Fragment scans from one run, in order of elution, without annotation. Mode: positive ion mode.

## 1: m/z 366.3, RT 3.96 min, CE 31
229.2,1.4
246.2,2.2
249.2,1.1
264.2,9.8
265.3,1.4
292.3,4.1
293.2,8.1
305.3,5.9
306.3,1.1
320.3,100.0
321.3,20.3
322.3,7.2
323.3,1.2

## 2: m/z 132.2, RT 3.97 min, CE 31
86.2,100.0

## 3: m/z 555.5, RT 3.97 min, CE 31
177.1,6.4
199.1,4.2
207.5,6.0
221.2,15.0
229.6,13.3
230.2,1.7
243.2,8.9
251.6,15.6
252.2,2.3
265.0,7.6
273.6,20.5
282.2,2.1
283.3,2.1
294.7,3.1
295.5,10.5
296.2,1.8
309.1,3.9
317.5,12.3
339.6,3.3
353.0,4.7
360.9,2.7
361.8,3.3
383.4,3.1
396.8,2.8
405.4,3.2
427.7,3.4
449.5,2.5
471.5,2.3
493.6,7.7
494.5,3.5
502.7,13.7
503.3,5.2
516.4,4.2
524.9,17.4
538.3,100.0
539.4,2.5

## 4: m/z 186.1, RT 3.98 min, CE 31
71.2,2.7
83.2,4.3
85.2,1.9
88.1,52.0
95.2,2.1
104.1,2.0
110.0,74.9
111.1,10.4
120.2,2.0
121.2,2.7
123.2,18.2
125.3,4.6
126.1,9.5
127.1,3.1
129.2,4.1
131.2,1.9
137.2,2.1
138.2,5.4
139.1,16.7
140.1,16.4
141.1,6.2
142.2,3.6
143.1,6.9
149.2,7.4
150.4,1.9
151.2,9.7
153.2,16.6
154.0,13.1
155.1,4.4
157.1,19.0
158.1,4.3
159.1,3.5
167.0,100.0
168.1,36.9
169.0,63.0
170.0,8.2

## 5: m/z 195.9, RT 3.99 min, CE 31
134.3,2.5
135.1,2.1
137.2,1.1
149.1,1.4
150.1,3.1
151.0,2.7
154.1,1.9
163.3,17.3
164.0,100.0
167.0,1.6
177.1,4.6
178.0,5.2
179.0,2.3
181.8,1.7

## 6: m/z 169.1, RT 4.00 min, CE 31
107.2,2.0
109.1,2.2
123.2,4.9
125.0,1.4
136.0,2.1
137.0,44.1
141.1,18.8
150.1,100.0
151.1,83.5
152.2,2.7
154.9,1.5

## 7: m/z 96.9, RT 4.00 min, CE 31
55.1,74.7
67.1,15.3
68.1,4.8
69.2,100.0
74.2,2.3
79.1,93.0
96.9,17.3

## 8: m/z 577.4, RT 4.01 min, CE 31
177.1,8.4
199.1,5.5
207.6,5.4
221.2,16.7
229.0,3.3
229.8,12.9
243.1,5.6
251.6,22.9
265.1,8.3
273.1,5.3
273.7,19.8
282.2,2.9
283.2,2.1
287.0,2.0
295.6,13.5
309.0,5.7
317.7,13.0
339.5,5.9
353.1,5.8
361.5,4.3
397.0,3.0
405.5,3.0
427.0,2.6
427.7,2.6
449.5,4.1
471.7,4.1
493.9,4.3
502.7,3.1
515.4,3.8
516.2,5.0
524.7,17.3
525.4,3.7
538.1,4.7
546.8,23.3
559.7,8.9
560.4,100.0

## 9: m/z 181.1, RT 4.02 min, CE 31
123.1,1.8
133.1,61.5
134.1,100.0
135.1,21.8
136.1,1.1
148.9,31.8
153.1,1.0
161.0,2.2
162.0,4.0
163.1,7.5
164.1,1.2

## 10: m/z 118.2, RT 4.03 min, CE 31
72.1,100.0
90.3,1.1
91.1,5.4
100.1,3.2
118.1,1.0

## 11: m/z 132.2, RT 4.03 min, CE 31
86.1,100.0
104.1,1.0
113.0,1.3
114.1,1.9

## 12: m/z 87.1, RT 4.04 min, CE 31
55.1,4.7
57.2,3.1
59.2,1.8
69.1,100.0

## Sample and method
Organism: Rattus norvegicus
Instrument: Thermo Q Exactive Orbitrap
Study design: Study of cerebral metabolite pools in rat brain after acute cocaine injection and after withdrawal following repeated cocaine, compared with controls.
This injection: method: positive mode, reversed phase C18-PFP; material: brain tissue; chromatography: Reversed phase; ACE Excel 2 C18-PFP (100 x 2.1mm, 2um)
Dataset: Cocaine administration and withdrawal
